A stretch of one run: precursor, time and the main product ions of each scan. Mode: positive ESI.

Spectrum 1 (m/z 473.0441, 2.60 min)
idx m/z 相対強度
1 120.021 78
2 217.027 164
3 218.029 21
4 229.043 999
5 230.045 112
6 245.008 119
7 376.039 64
8 473.044 81

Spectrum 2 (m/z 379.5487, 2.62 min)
idx m/z 相対強度
1 84.008 210
2 102.011 442
3 118.036 999
4 120.030 338
5 143.057 642
6 171.041 456
7 199.025 282
8 217.042 768
9 227.007 496
10 229.022 312
11 245.025 707
12 268.053 470
13 326.034 167
14 344.037 711

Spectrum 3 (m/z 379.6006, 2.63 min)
idx m/z 相対強度
1 84.019 259
2 102.025 585
3 118.052 956
4 120.046 483
5 143.077 575
6 171.064 532
7 199.051 310
8 217.073 999
9 227.038 707
10 229.054 291
11 245.058 798
12 268.091 491
13 326.079 227
14 344.084 797

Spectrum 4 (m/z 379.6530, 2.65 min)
idx m/z 相対強度
1 84.031 428
2 86.084 272
3 102.039 644
4 118.069 999
5 120.063 618
6 143.097 813
7 171.087 697
8 217.100 950
9 227.070 611
10 229.084 407
11 244.094 310
12 245.093 920
13 268.126 542
14 344.130 937

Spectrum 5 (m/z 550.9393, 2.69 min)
idx m/z 相対強度
1 127.120 45
2 133.096 43
3 136.111 264
4 155.122 179
5 183.198 85
6 213.144 85
7 217.191 142
8 230.175 999
9 231.177 106
10 235.207 159
11 245.194 97
12 263.210 89
13 337.313 115
14 365.315 160

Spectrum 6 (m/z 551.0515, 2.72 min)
idx m/z 相対強度
1 127.145 46
2 133.123 46
3 136.139 303
4 155.154 207
5 183.235 109
6 213.187 112
7 217.236 157
8 230.222 999
9 231.224 123
10 235.255 170
11 245.244 87
12 263.263 89
13 337.382 137
14 365.390 224

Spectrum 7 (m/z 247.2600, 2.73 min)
idx m/z 相対強度
1 100.120 129
2 103.103 76
3 120.135 999
4 121.136 143
5 128.122 68
6 153.176 96
7 154.141 96
8 156.166 72
9 174.208 655
10 202.215 205
11 219.250 528
12 220.256 88
13 245.731 68
14 247.258 760

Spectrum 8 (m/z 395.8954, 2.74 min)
idx m/z 相対強度
1 116.125 448
2 120.137 353
3 130.126 387
4 132.140 267
5 136.138 626
6 145.142 894
7 156.152 330
8 168.159 302
9 203.176 717
10 217.198 999
11 217.232 292
12 229.203 799
13 229.261 532
14 394.360 436

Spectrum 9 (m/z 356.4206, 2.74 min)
idx m/z 相対強度
1 84.080 63
2 120.132 39
3 126.146 83
4 132.163 445
5 133.170 46
6 197.221 291
7 197.253 102
8 223.250 39
9 239.290 197
10 240.286 65
11 243.284 999
12 244.284 83
13 338.310 131
14 356.421 786

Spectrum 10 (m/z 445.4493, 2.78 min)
idx m/z 相対強度
1 120.135 115
2 136.137 999
3 137.141 97
4 155.153 166
5 217.232 228
6 229.260 586
7 235.252 594
8 236.257 101
9 245.241 239
10 263.259 240
11 286.307 134
12 383.405 626
13 384.410 110
14 399.386 330

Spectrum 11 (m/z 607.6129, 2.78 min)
idx m/z 相対強度
1 120.135 44
2 136.137 206
3 155.152 121
4 183.233 104
5 213.184 97
6 213.257 126
7 217.232 114
8 230.219 999
9 231.221 88
10 245.242 72
11 337.378 68
12 365.384 83
13 376.396 53
14 594.600 64

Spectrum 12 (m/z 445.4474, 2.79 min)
idx m/z 相対強度
1 120.135 119
2 127.143 134
3 136.137 999
4 137.140 108
5 155.152 193
6 217.233 276
7 229.259 619
8 230.263 103
9 235.251 504
10 245.240 191
11 263.258 169
12 383.405 598
13 384.408 107
14 399.384 260

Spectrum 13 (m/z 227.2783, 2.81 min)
idx m/z 相対強度
1 105.117 25
2 113.087 17
3 114.141 103
4 126.149 43
5 127.104 15
6 142.183 16
7 152.178 22
8 171.193 20
9 182.233 116
10 183.177 21
11 184.184 15
12 198.204 13
13 212.204 19
14 227.278 999

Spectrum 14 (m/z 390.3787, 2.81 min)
idx m/z 相対強度
1 84.082 87
2 120.134 999
3 121.139 85
4 130.125 80
5 132.161 420
6 166.160 333
7 183.174 93
8 184.159 121
9 185.164 109
10 197.219 130
11 229.200 130
12 230.205 148
13 231.218 456
14 259.226 86

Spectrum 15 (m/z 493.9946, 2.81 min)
idx m/z 相対強度
1 116.123 999
2 120.134 100
3 136.136 400
4 155.151 207
5 183.233 120
6 217.232 162
7 229.258 139
8 235.252 160
9 245.240 170
10 263.259 149
11 337.379 125
12 365.384 206
13 399.386 94
14 480.499 132

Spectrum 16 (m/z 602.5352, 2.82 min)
idx m/z 相対強度
1 116.122 511
2 120.134 264
3 167.157 407
4 217.231 957
5 245.238 496
6 263.256 154
7 340.286 739
8 341.288 158
9 360.355 999
10 361.356 196
11 459.413 521
12 460.416 149
13 487.418 369
14 602.534 132

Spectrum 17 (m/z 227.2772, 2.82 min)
idx m/z 相対強度
1 79.090 11
2 113.085 9
3 114.141 122
4 115.150 11
5 126.146 16
6 139.155 11
7 170.185 13
8 180.202 20
9 181.099 13
10 182.236 128
11 183.174 56
12 209.207 9
13 211.203 9
14 227.277 999

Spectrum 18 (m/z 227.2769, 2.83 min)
idx m/z 相対強度
1 84.078 13
2 97.106 10
3 114.143 96
4 125.125 9
5 126.146 12
6 139.133 15
7 143.182 12
8 156.149 22
9 171.192 18
10 181.183 18
11 182.235 158
12 183.174 15
13 210.263 10
14 227.276 999

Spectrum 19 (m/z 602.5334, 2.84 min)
idx m/z 相対強度
1 116.122 425
2 120.134 129
3 167.155 248
4 217.231 848
5 218.234 131
6 229.257 134
7 245.237 465
8 263.257 175
9 340.284 768
10 360.353 999
11 361.358 274
12 459.411 537
13 460.415 141
14 487.421 315

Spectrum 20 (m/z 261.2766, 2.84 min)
idx m/z 相対強度
1 103.099 30
2 105.116 35
3 113.083 45
4 114.090 34
5 114.141 81
6 120.134 999
7 121.137 114
8 129.126 23
9 170.185 25
10 188.227 145
11 189.232 34
12 216.234 102
13 233.269 196
14 261.277 892

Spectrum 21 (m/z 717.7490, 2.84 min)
idx m/z 相対強度
1 110.120 195
2 138.128 147
3 166.135 820
4 183.230 233
5 229.257 548
6 230.217 102
7 251.261 145
8 261.250 121
9 279.269 395
10 376.369 120
11 439.490 289
12 489.500 280
13 715.772 109
14 717.748 999

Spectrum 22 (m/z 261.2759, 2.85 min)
idx m/z 相対強度
1 91.091 21
2 103.098 42
3 105.114 23
4 107.097 21
5 113.086 54
6 114.142 69
7 120.133 999
8 121.135 52
9 170.180 21
10 188.227 264
11 189.231 40
12 216.234 105
13 233.269 190
14 261.275 790

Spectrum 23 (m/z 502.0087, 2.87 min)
idx m/z 相対強度
1 116.122 82
2 120.133 249
3 136.135 564
4 155.148 162
5 213.255 343
6 217.231 259
7 229.256 999
8 230.260 125
9 245.236 204
10 286.302 158
11 376.393 91
12 383.399 413
13 384.403 107
14 399.377 151

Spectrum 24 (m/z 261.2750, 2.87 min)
idx m/z 相対強度
1 113.083 50
2 114.142 93
3 120.133 999
4 121.137 92
5 130.122 42
6 155.150 65
7 170.180 78
8 188.226 291
9 206.184 85
10 216.234 57
11 233.267 248
12 234.262 42
13 235.276 39
14 261.275 768

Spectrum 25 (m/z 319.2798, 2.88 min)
idx m/z 相対強度
1 118.090 26
2 132.112 41
3 136.109 28
4 160.119 155
5 162.135 26
6 178.139 823
7 179.143 61
8 187.146 31
9 205.162 245
10 206.146 229
11 255.235 77
12 273.255 999
13 274.257 147
14 319.280 368

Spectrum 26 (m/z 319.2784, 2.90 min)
idx m/z 相対強度
1 116.126 56
2 120.134 51
3 132.112 58
4 136.110 66
5 160.118 116
6 178.139 999
7 179.140 56
8 188.126 115
9 205.161 229
10 206.147 324
11 255.237 77
12 273.254 967
13 274.258 142
14 319.274 316

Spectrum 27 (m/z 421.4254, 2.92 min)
idx m/z 相対強度
1 124.164 27
2 151.187 783
3 152.190 81
4 169.205 24
5 179.195 165
6 207.202 999
7 208.205 106
8 215.231 644
9 216.235 78

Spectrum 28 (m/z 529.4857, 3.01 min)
idx m/z 相対強度
1 130.118 396
2 131.121 44
3 134.151 20
4 158.125 30
5 227.212 837
6 228.215 119
7 229.249 244
8 230.254 27
9 255.218 999
10 256.223 174
11 283.225 573
12 284.228 105
13 380.319 150
14 381.322 35

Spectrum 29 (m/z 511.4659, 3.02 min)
idx m/z 相対強度
1 130.118 270
2 131.121 24
3 227.211 448
4 228.215 87
5 229.249 221
6 230.253 27
7 255.218 999
8 256.221 158
9 283.225 489
10 284.228 76
11 380.318 73
12 381.319 20

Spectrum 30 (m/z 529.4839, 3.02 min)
idx m/z 相対強度
1 116.117 23
2 130.118 477
3 131.121 45
4 155.145 25
5 158.124 42
6 227.211 810
7 228.214 131
8 229.249 349
9 255.218 999
10 256.222 176
11 283.225 594
12 284.226 95
13 380.316 114
14 381.320 30

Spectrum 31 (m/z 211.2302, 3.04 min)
idx m/z 相対強度
1 93.109 18
2 94.104 15
3 98.102 92
4 114.141 15
5 127.141 23
6 138.185 60
7 148.133 17
8 149.090 16
9 154.137 28
10 183.223 34
11 185.237 21
12 195.124 17
13 195.157 19
14 211.230 999

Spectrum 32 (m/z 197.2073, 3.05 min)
idx m/z 相対強度
1 98.099 88
2 100.116 50
3 113.117 39
4 122.134 60
5 123.112 36
6 123.141 424
7 124.142 61
8 124.166 53
9 136.155 100
10 149.167 539
11 150.162 54
12 154.134 55
13 169.200 91
14 197.205 999

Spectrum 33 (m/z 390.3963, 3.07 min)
idx m/z 相対強度
1 105.111 38
2 117.106 47
3 120.128 256
4 130.117 90
5 132.133 438
6 133.137 53
7 188.219 892
8 189.223 150
9 231.244 73
10 245.264 209
11 273.270 380
12 277.266 999
13 278.271 148
14 390.396 692

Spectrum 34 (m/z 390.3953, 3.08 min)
idx m/z 相対強度
1 105.110 48
2 120.128 196
3 130.117 69
4 132.133 390
5 159.169 46
6 188.218 934
7 189.222 121
8 231.243 68
9 245.262 193
10 273.268 382
11 274.272 57
12 277.265 999
13 278.271 125
14 390.395 659

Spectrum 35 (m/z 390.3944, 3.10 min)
idx m/z 相対強度
1 105.111 69
2 120.129 163
3 130.115 65
4 132.132 436
5 159.167 57
6 188.218 891
7 189.221 98
8 231.240 68
9 245.262 315
10 273.269 378
11 274.277 54
12 277.264 999
13 278.268 110
14 390.394 761

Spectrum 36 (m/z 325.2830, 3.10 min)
idx m/z 相対強度
1 116.116 68
2 120.129 423
3 121.130 52
4 130.116 63
5 132.132 357
6 137.123 56
7 178.156 999
8 179.185 60
9 207.195 52
10 242.176 56
11 244.228 58
12 276.280 56
13 323.263 45
14 325.280 76

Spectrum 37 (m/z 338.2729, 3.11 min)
idx m/z 相対強度
1 116.115 172
2 120.125 104
3 130.116 186
4 131.119 98
5 171.136 114
6 179.189 107
7 222.212 93
8 259.201 92
9 268.241 186
10 274.232 541
11 292.249 181
12 320.254 999
13 321.260 264
14 338.275 356

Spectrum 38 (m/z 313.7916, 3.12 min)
idx m/z 相対強度
1 116.115 701
2 132.109 75
3 160.111 163
4 178.131 839
5 179.136 54
6 183.223 124
7 188.121 117
8 200.239 51
9 206.136 628
10 217.159 91
11 273.240 999
12 274.243 120
13 301.247 651
14 302.253 140

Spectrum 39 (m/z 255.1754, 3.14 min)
idx m/z 相対強度
1 128.100 25
2 154.124 241
3 155.122 58
4 179.131 52
5 180.138 43
6 181.146 623
7 182.149 92
8 209.152 299
9 210.155 33
10 227.170 853
11 228.172 117
12 237.157 117
13 238.161 22
14 255.175 999

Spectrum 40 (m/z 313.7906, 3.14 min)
idx m/z 相対強度
1 116.115 743
2 132.105 65
3 160.112 158
4 178.130 775
5 179.133 72
6 183.221 77
7 186.170 45
8 188.118 82
9 205.153 46
10 206.136 420
11 273.240 999
12 274.244 132
13 301.247 616
14 302.250 92

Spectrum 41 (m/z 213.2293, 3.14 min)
idx m/z 相対強度
1 114.133 45
2 124.067 22
3 127.137 27
4 137.123 28
5 149.189 24
6 170.127 28
7 184.224 63
8 185.142 31
9 185.223 35
10 192.129 25
11 197.181 30
12 211.235 33
13 213.230 999

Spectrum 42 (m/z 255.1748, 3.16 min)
idx m/z 相対強度
1 127.102 23
2 128.100 23
3 154.124 177
4 155.124 38
5 179.131 43
6 180.135 24
7 181.146 637
8 182.150 94
9 209.152 253
10 210.155 52
11 227.169 895
12 228.173 113
13 237.158 88
14 255.174 999

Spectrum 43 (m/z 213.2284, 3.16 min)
idx m/z 相対強度
1 88.990 25
2 93.102 20
3 98.132 20
4 99.091 29
5 110.128 20
6 113.135 25
7 127.136 26
8 155.134 46
9 183.218 24
10 184.220 45
11 186.830 24
12 205.150 34
13 211.223 37
14 213.229 999

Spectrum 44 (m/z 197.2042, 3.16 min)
idx m/z 相対強度
1 84.112 30
2 96.122 23
3 98.095 88
4 99.101 38
5 100.114 40
6 109.119 30
7 110.115 31
8 124.160 96
9 153.122 36
10 154.134 106
11 169.199 217
12 170.198 29
13 181.165 27
14 197.204 999

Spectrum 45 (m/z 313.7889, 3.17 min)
idx m/z 相対強度
1 116.114 913
2 160.110 162
3 178.129 942
4 179.132 99
5 183.218 66
6 188.118 137
7 205.150 47
8 206.134 705
9 207.139 90
10 217.152 70
11 273.239 999
12 274.241 137
13 301.245 763
14 302.250 120

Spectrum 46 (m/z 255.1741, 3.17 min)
idx m/z 相対強度
1 125.118 70
2 127.101 77
3 154.124 275
4 155.119 120
5 181.143 589
6 182.150 58
7 194.203 79
8 209.151 187
9 210.153 75
10 227.168 999
11 228.173 204
12 237.154 134
13 238.158 65
14 255.175 725

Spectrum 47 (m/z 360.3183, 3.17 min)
idx m/z 相対強度
1 103.077 273
2 155.132 215
3 156.140 397
4 168.145 243
5 170.162 181
6 214.168 216
7 258.249 268
8 270.251 621
9 282.256 453
10 296.277 150
11 300.274 717
12 314.297 159
13 358.386 167
14 360.317 999

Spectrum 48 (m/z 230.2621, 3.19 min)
idx m/z 相対強度
1 99.117 213
2 132.151 999
3 133.152 49
4 156.142 28
5 181.168 55
6 212.245 42
7 230.262 59

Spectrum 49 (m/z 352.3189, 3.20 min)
idx m/z 相対強度
1 84.075 41
2 116.113 34
3 123.101 95
4 179.185 540
5 180.187 55
6 207.190 29
7 235.196 999
8 236.200 114
9 352.320 522

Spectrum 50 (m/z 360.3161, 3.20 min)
idx m/z 相対強度
1 103.078 433
2 116.115 395
3 155.132 248
4 156.140 491
5 168.148 278
6 169.129 254
7 202.197 355
8 244.222 347
9 258.249 248
10 270.249 548
11 282.250 379
12 300.274 999
13 358.383 494
14 360.316 823

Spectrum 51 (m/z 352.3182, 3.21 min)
idx m/z 相対強度
1 84.073 49
2 123.100 172
3 137.154 41
4 148.168 42
5 150.145 28
6 179.184 858
7 180.190 97
8 193.208 84
9 207.189 33
10 235.196 999
11 236.198 78
12 237.202 30
13 350.339 26
14 352.319 491

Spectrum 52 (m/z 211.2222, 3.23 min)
idx m/z 相対強度
1 98.094 22
2 99.104 13
3 114.136 27
4 127.126 17
5 136.125 15
6 138.179 18
7 143.123 10
8 153.123 11
9 154.128 43
10 170.158 10
11 171.176 23
12 183.215 79
13 184.232 12
14 211.222 999

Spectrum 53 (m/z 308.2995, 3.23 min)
idx m/z 相対強度
1 91.089 40
2 109.139 28
3 119.092 79
4 123.089 195
5 124.092 33
6 127.159 84
7 136.125 865
8 137.127 74
9 147.099 100
10 165.116 420
11 166.119 42
12 182.149 999
13 183.152 144
14 262.280 28

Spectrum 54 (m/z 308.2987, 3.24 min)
idx m/z 相対強度
1 119.092 110
2 123.088 138
3 127.155 68
4 136.125 999
5 137.126 60
6 147.099 103
7 165.116 424
8 166.121 66
9 182.148 736
10 183.153 177
11 262.275 54
12 287.247 33
13 290.283 32
14 308.296 44

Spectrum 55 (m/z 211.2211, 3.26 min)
idx m/z 相対強度
1 98.095 132
2 110.112 14
3 114.132 37
4 138.178 40
5 139.185 43
6 142.070 16
7 153.119 28
8 154.129 83
9 154.165 20
10 155.134 25
11 165.200 18
12 166.208 16
13 183.215 71
14 211.221 999

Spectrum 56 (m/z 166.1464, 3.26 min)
idx m/z 相対強度
1 82.093 110
2 84.990 78
3 93.104 60
4 96.113 115
5 120.123 999
6 121.128 211
7 123.140 103
8 126.033 71
9 135.138 48
10 138.178 295
11 139.176 82
12 144.047 74
13 149.162 103
14 166.149 226

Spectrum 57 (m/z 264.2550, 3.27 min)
idx m/z 相対強度
1 99.115 105
2 120.123 808
3 121.126 74
4 166.146 999
5 167.151 89
6 218.234 37
7 264.254 44

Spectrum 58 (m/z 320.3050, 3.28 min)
idx m/z 相対強度
1 75.051 65
2 149.080 220
3 166.114 905
4 168.121 44
5 192.148 47
6 210.263 264
7 220.152 55
8 256.282 999
9 257.291 119
10 287.253 73
11 288.259 41
12 291.278 55
13 302.288 57
14 315.256 72

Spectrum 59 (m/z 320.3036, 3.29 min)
idx m/z 相対強度
1 116.112 350
2 149.078 123
3 166.112 885
4 167.118 78
5 168.115 58
6 174.128 63
7 192.146 142
8 210.259 241
9 220.146 92
10 256.282 999
11 257.286 173
12 287.253 242
13 288.261 65
14 315.256 239

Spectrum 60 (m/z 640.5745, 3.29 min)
idx m/z 相対強度
1 116.112 197
2 174.128 123
3 183.215 397
4 192.145 639
5 202.133 114
6 211.220 446
7 220.150 443
8 287.253 999
9 288.255 185
10 315.257 477
11 326.325 802
12 327.327 135
13 412.347 538
14 413.345 111

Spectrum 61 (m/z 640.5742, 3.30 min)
idx m/z 相対強度
1 116.111 210
2 174.127 144
3 183.214 393
4 192.145 636
5 202.132 113
6 211.220 544
7 220.150 462
8 287.252 999
9 288.254 164
10 315.257 476
11 326.324 804
12 360.318 168
13 412.346 600
14 525.468 144

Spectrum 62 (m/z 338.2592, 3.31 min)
idx m/z 相対強度
1 103.087 81
2 120.123 79
3 130.111 117
4 144.096 97
5 146.110 72
6 171.128 81
7 222.210 77
8 260.199 79
9 268.231 135
10 274.220 592
11 275.222 84
12 320.242 999
13 321.243 250
14 338.257 124

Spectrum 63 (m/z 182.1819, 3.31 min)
idx m/z 相対強度
1 80.075 230
2 94.097 132
3 112.106 103
4 136.158 560
5 137.168 169
6 139.139 195
7 140.126 126
8 149.093 109
9 153.160 83
10 153.193 531
11 154.134 112
12 155.170 215
13 165.090 89
14 182.183 999

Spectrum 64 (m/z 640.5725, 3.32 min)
idx m/z 相対強度
1 116.110 157
2 183.212 394
3 192.145 668
4 211.219 556
5 220.151 477
6 229.235 234
7 287.252 999
8 315.256 499
9 316.257 141
10 326.323 839
11 327.324 140
12 360.320 177
13 412.343 702
14 413.345 155

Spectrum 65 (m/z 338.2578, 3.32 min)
idx m/z 相対強度
1 144.099 179
2 199.181 136
3 217.165 159
4 245.724 142
5 246.212 250
6 260.204 122
7 274.219 633
8 275.228 119
9 277.227 125
10 305.206 298
11 320.241 999
12 321.248 304
13 325.772 119
14 338.258 193

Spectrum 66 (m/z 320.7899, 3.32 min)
idx m/z 相対強度
1 91.085 134
2 116.110 544
3 117.109 125
4 120.125 132
5 146.119 152
6 174.129 134
7 192.143 357
8 220.149 503
9 245.184 162
10 256.285 116
11 274.188 112
12 287.252 999
13 315.258 760
14 316.258 137

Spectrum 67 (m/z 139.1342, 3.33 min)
idx m/z 相対強度
1 80.075 25
2 81.083 54
3 82.093 42
4 94.097 72
5 108.104 47
6 109.113 115
7 120.111 28
8 121.118 393
9 122.105 36
10 128.062 25
11 139.134 999

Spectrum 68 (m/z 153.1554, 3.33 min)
idx m/z 相対強度
1 95.090 35
2 108.113 45
3 110.099 84
4 120.993 32
5 122.125 116
6 123.136 199
7 124.134 38
8 126.122 26
9 132.017 77
10 134.989 39
11 135.140 250
12 138.124 48
13 153.155 999

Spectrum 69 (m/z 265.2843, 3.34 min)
idx m/z 相対強度
1 85.113 76
2 111.120 104
3 120.125 180
4 122.122 127
5 123.136 149
6 135.145 175
7 153.157 155
8 166.144 262
9 167.175 160
10 220.265 82
11 223.139 104
12 225.122 118
13 247.269 284
14 265.286 999

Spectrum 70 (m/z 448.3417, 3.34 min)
idx m/z 相対強度
1 130.109 219
2 169.135 310
3 170.153 164
4 188.135 525
5 193.161 123
6 206.189 210
7 215.156 154
8 216.178 391
9 221.167 150
10 299.232 232
11 402.322 202
12 420.337 703
13 421.340 154
14 448.343 999

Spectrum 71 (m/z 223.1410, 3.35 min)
idx m/z 相対強度
1 110.108 155
2 125.102 181
3 130.111 145
4 152.079 186
5 167.177 295
6 177.170 176
7 191.065 233
8 192.071 186
9 194.208 150
10 195.071 129
11 196.205 228
12 207.104 238
13 209.087 373
14 223.143 999

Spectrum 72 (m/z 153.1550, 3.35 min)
idx m/z 相対強度
1 80.075 88
2 100.017 66
3 107.095 47
4 108.105 63
5 111.138 72
6 121.002 72
7 123.135 460
8 134.132 88
9 135.136 498
10 136.141 101
11 140.084 85
12 153.154 999

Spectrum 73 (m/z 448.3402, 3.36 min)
idx m/z 相対強度
1 116.110 370
2 130.105 296
3 136.120 251
4 156.134 275
5 168.136 402
6 169.129 358
7 170.147 316
8 215.156 364
9 216.174 429
10 221.167 438
11 374.311 269
12 402.315 352
13 420.332 730
14 448.342 999

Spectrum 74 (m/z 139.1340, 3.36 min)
idx m/z 相対強度
1 82.093 25
2 95.091 29
3 96.099 50
4 109.113 122
5 121.078 27
6 121.118 240
7 139.134 999

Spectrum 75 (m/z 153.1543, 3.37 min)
idx m/z 相対強度
1 79.062 82
2 80.074 63
3 90.988 91
4 97.096 74
5 107.098 66
6 109.120 69
7 120.111 58
8 122.128 107
9 123.133 549
10 125.114 69
11 135.136 395
12 139.132 63
13 153.154 999

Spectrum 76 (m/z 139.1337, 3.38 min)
idx m/z 相対強度
1 80.075 33
2 93.074 29
3 93.091 25
4 95.091 24
5 96.108 26
6 108.105 37
7 109.112 100
8 109.130 38
9 111.128 19
10 120.084 32
11 120.107 34
12 121.117 335
13 139.133 999

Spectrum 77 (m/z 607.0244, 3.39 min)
idx m/z 相対強度
1 120.123 136
2 136.121 558
3 154.174 171
4 155.134 153
5 183.211 104
6 213.160 93
7 217.207 124
8 230.190 999
9 245.210 90
10 281.281 88
11 337.337 172
12 344.299 320
13 365.342 200
14 583.513 127

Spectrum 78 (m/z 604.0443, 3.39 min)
idx m/z 相対強度
1 120.119 168
2 136.121 613
3 154.174 423
4 155.133 262
5 183.210 173
6 217.203 133
7 227.179 159
8 230.191 999
9 281.280 141
10 337.342 239
11 342.299 157
12 344.297 431
13 365.337 252
14 583.517 300

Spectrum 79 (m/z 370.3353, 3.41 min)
idx m/z 相対強度
1 132.100 65
2 160.105 249
3 178.121 895
4 179.125 76
5 183.210 167
6 188.108 151
7 206.124 524
8 211.215 91
9 229.230 718
10 255.209 61
11 273.227 999
12 274.228 118
13 301.230 716
14 302.235 101

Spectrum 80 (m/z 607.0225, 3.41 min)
idx m/z 相対強度
1 116.108 161
2 120.119 122
3 136.120 436
4 154.172 101
5 155.135 95
6 182.177 116
7 217.207 123
8 227.179 192
9 230.192 999
10 245.209 163
11 337.340 169
12 344.294 330
13 365.336 228
14 583.516 204

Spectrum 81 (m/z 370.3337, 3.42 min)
idx m/z 相対強度
1 86.123 114
2 160.105 99
3 178.120 587
4 183.211 145
5 188.106 92
6 206.125 409
7 207.129 65
8 211.216 65
9 229.231 745
10 230.234 81
11 273.225 999
12 274.230 147
13 301.229 746
14 302.233 115

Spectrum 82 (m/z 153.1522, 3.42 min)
idx m/z 相対強度
1 107.093 34
2 109.109 32
3 119.098 45
4 123.131 227
5 124.136 32
6 127.058 52
7 134.121 32
8 135.135 143
9 136.091 59
10 136.141 59
11 141.093 31
12 150.066 39
13 151.009 32
14 153.152 999

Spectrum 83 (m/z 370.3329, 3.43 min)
idx m/z 相対強度
1 160.102 93
2 178.120 347
3 179.122 47
4 183.209 157
5 188.107 68
6 206.123 298
7 207.127 46
8 211.212 100
9 229.230 744
10 230.231 61
11 273.224 999
12 274.228 173
13 301.229 860
14 302.231 151

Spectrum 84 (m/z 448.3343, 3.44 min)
idx m/z 相対強度
1 118.103 130
2 120.122 119
3 144.126 147
4 146.108 224
5 147.109 81
6 169.128 77
7 170.117 74
8 170.140 63
9 188.132 999
10 255.195 122
11 317.220 109
12 319.250 183
13 420.332 173
14 448.335 266

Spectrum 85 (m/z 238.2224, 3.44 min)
idx m/z 相対強度
1 110.111 77
2 115.091 102
3 119.128 89
4 128.102 92
5 132.124 111
6 135.147 133
7 137.144 89
8 148.121 210
9 150.135 99
10 152.149 83
11 178.181 712
12 194.145 80
13 219.231 96
14 238.224 999

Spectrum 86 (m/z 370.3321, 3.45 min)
idx m/z 相対強度
1 86.123 199
2 160.102 160
3 178.118 401
4 179.122 86
5 183.210 178
6 188.108 73
7 206.123 302
8 229.229 880
9 230.233 75
10 269.224 81
11 273.224 999
12 274.227 175
13 301.227 842
14 302.232 198

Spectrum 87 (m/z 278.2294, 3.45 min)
idx m/z 相対強度
1 85.090 246
2 104.086 279
3 110.105 153
4 120.119 999
5 128.159 158
6 129.085 149
7 130.107 163
8 151.112 251
9 152.104 195
10 162.145 144
11 166.147 488
12 179.138 153
13 195.183 139
14 256.198 153

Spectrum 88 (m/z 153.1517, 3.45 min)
idx m/z 相対強度
1 94.061 55
2 110.097 45
3 112.100 37
4 113.029 40
5 120.108 42
6 123.131 178
7 124.136 57
8 134.104 34
9 135.133 91
10 136.133 47
11 153.151 999

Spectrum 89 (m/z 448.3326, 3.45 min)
idx m/z 相対強度
1 117.107 164
2 120.120 427
3 146.107 382
4 169.139 170
5 188.130 999
6 189.134 291
7 317.210 161
8 319.255 371
9 374.306 170
10 406.302 170
11 420.326 379
12 445.414 153
13 446.344 178
14 448.326 724

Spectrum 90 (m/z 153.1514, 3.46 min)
idx m/z 相対強度
1 96.050 51
2 107.100 31
3 109.095 36
4 109.109 70
5 111.102 34
6 120.104 19
7 121.069 18
8 122.119 21
9 123.130 115
10 127.148 28
11 135.136 311
12 150.092 36
13 151.103 63
14 153.152 999

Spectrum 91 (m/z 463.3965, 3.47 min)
idx m/z 相対強度
1 86.123 215
2 120.118 519
3 132.148 110
4 155.131 124
5 184.157 169
6 193.159 777
7 215.204 115
8 229.227 481
9 237.187 112
10 271.230 246
11 299.236 999
12 300.244 225
13 383.348 184
14 399.325 117

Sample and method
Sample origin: Escherichia coli
Instrument: maXis 4G
Preparation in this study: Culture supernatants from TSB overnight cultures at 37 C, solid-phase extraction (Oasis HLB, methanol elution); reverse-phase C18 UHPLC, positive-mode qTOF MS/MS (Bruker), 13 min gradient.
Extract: solid-phase extraction, methanol eluate
Material: culture supernatant
Medium: tryptic soy broth
Study: AMG Bloom Attack
